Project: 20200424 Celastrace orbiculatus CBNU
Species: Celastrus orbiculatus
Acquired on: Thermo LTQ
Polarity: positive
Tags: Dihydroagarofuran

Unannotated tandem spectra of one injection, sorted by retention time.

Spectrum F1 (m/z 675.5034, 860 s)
265.1428 / 7
449.3690 / 9
461.3252 / 7
515.4111 / 8
603.4924 / 5
621.6052 / 11
639.6203 / 36
657.5877 / 100

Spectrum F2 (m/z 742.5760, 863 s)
449.3931 / 13
461.3787 / 5
639.5677 / 11
657.4848 / 71
675.4711 / 100

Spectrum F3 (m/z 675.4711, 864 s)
449.3373 / 11
461.4481 / 7
515.4880 / 8
621.6333 / 10
639.5178 / 28
657.5993 / 100

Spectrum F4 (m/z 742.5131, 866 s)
449.4101 / 15
461.4738 / 6
639.5732 / 14
657.4761 / 79
675.5911 / 100

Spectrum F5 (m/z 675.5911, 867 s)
265.2499 / 4
405.3290 / 5
449.3149 / 10
461.4287 / 9
515.5135 / 8
603.6176 / 4
621.6508 / 10
639.5862 / 37
657.5270 / 100

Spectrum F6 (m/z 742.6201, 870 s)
449.3796 / 15
461.4508 / 5
639.5915 / 11
657.4944 / 70
675.5041 / 100
689.4850 / 5

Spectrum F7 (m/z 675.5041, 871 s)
265.1672 / 4
405.3591 / 6
449.3942 / 9
461.3582 / 7
515.4098 / 6
621.4955 / 10
639.5291 / 33
657.5861 / 100

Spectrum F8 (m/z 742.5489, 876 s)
449.3989 / 15
461.4393 / 5
639.5406 / 13
657.5165 / 73
675.4605 / 100

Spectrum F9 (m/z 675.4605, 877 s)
449.3239 / 12
461.4235 / 6
515.4681 / 7
621.5316 / 11
639.6136 / 27
657.5207 / 100

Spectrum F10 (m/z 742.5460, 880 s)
449.3881 / 15
461.4728 / 5
639.5819 / 12
657.4933 / 74
675.5117 / 100

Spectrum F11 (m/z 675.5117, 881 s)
265.1781 / 5
405.4213 / 4
449.3192 / 10
461.3735 / 10
515.3524 / 10
621.6452 / 13
639.5981 / 32
657.5224 / 100

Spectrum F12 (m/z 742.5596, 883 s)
449.3459 / 14
461.3761 / 5
639.4716 / 11
657.5273 / 71
675.4705 / 100
